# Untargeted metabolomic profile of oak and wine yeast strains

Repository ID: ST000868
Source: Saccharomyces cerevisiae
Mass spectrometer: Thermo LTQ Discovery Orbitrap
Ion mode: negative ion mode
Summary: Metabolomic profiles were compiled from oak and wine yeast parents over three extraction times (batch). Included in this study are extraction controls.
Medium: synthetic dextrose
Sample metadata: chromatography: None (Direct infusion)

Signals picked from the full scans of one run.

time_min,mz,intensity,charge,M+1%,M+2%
0.28,359.119,3.1e5,-,-,-
0.28,655.489,1.4e5,-,-,-
0.28,194.947,1.1e5,-,-,-
0.28,314.988,6.6e4,-,-,-
0.28,366.109,6.5e4,-,-,-
0.28,655.119,6.5e4,-,-,-
0.28,397.075,6.4e4,-,-,-
0.28,184.002,5.9e4,-,-,-
0.28,244.893,5.4e4,-,-,-
0.28,486.155,5.0e4,-,-,-
0.28,72.850,4.9e4,-,-,-
0.28,419.482,4.8e4,-,-,-
0.28,334.925,4.3e4,-,-,-
0.28,280.995,3.8e4,-,-,-
0.28,368.108,3.7e4,-,-,-
0.28,321.166,3.7e4,-,-,-
0.29,655.739,3.5e5,-,-,-
0.29,655.689,2.9e5,-,-,-
0.29,655.561,2.4e5,-,-,-
0.29,655.456,2.3e5,-,-,-
0.29,655.757,1.3e5,-,-,-
0.29,163.884,8.4e4,-,-,-
0.29,163.957,5.4e4,-,-,-
0.29,656.403,4.8e4,-,-,-
0.29,195.706,2.7e4,-,-,-
0.30,163.978,1.0e5,-,-,-
0.30,163.922,6.8e4,-,-,-
0.30,163.936,6.7e4,-,-,-
0.30,72.864,6.2e4,-,-,-
0.30,72.887,6.2e4,-,-,-
0.30,81.646,2.5e4,-,-,-
0.30,367.105,3.0e5,-,-,-
0.30,72.889,6.4e4,-,-,-
0.30,72.892,5.7e4,-,-,-
0.31,655.974,4.5e5,-,-,-
0.31,59.050,1.4e5,-,-,-
0.31,163.944,9.4e4,-,-,-
0.31,163.996,9.1e4,-,-,-
0.31,59.014,8.5e4,-,-,-
0.31,163.974,7.1e4,-,-,-
0.31,164.008,7.0e4,-,-,-
0.31,232.902,6.3e4,-,-,-
0.31,236.056,5.0e4,-,-,-
0.31,261.001,4.4e4,-,-,-
0.31,170.970,4.0e4,-,-,-
0.32,656.178,5.1e5,-,-,-
0.32,656.241,3.0e5,-,-,-
0.32,164.060,1.2e5,-,-,-
0.32,164.020,9.0e4,-,-,-
0.32,72.912,6.9e4,-,-,-
0.32,164.076,5.3e4,-,-,-
0.32,700.064,4.3e4,-,-,-
0.33,655.658,1.6e5,-,-,-
0.33,163.990,1.3e5,-,-,-
0.33,72.885,8.9e4,-,-,-
0.33,72.881,8.2e4,-,-,-
0.33,72.871,6.5e4,-,-,-
0.33,164.002,6.1e4,-,-,-
0.34,656.327,2.2e5,-,-,-
0.35,656.134,3.3e5,-,-,-
0.35,655.729,1.8e5,-,-,-
0.35,158.970,9.0e4,-,-,-
0.35,163.955,7.8e4,-,-,-
0.35,164.025,7.7e4,-,-,-
0.35,656.037,2.4e5,2,120,-
0.35,160.949,9.0e4,-,-,-
0.35,196.962,8.5e4,-,-,-
0.35,272.837,8.2e4,-,-,-
0.35,164.013,7.7e4,-,-,-
0.35,164.051,7.4e4,-,-,-
0.35,238.859,7.2e4,-,-,-
0.35,164.055,5.7e4,-,-,-
0.35,232.929,5.1e4,-,-,-
0.35,72.920,4.5e4,-,-,-
0.35,234.872,3.1e4,-,-,-
0.36,157.064,1.8e5,-,-,-
0.36,198.905,1.6e5,-,-,-
0.36,336.817,1.1e5,-,-,-
0.36,163.970,8.6e4,-,-,-
0.36,272.828,7.4e4,-,-,-
0.36,163.993,7.2e4,-,-,-
0.36,154.915,6.7e4,-,-,-
0.36,72.918,4.8e4,-,-,-
0.36,72.875,4.6e4,-,-,-
0.36,190.882,4.4e4,-,-,-
0.36,72.928,2.9e4,-,-,-
0.36,298.861,2.5e4,-,-,-
0.36,138.942,2.4e4,-,-,-
0.37,236.861,3.3e5,-,-,-
0.37,159.007,1.6e5,-,-,-
0.37,115.017,1.4e5,-,-,-
0.37,163.986,1.1e5,-,-,-
0.37,72.916,5.5e4,-,-,-
0.37,72.886,4.9e4,-,-,-
0.37,320.843,4.2e4,-,-,-
0.37,395.246,3.6e4,-,-,-
0.37,232.939,3.2e4,-,-,-
0.37,338.815,2.9e4,-,-,-
0.38,656.317,2.6e5,-,-,-
0.38,656.213,2.4e5,-,-,-
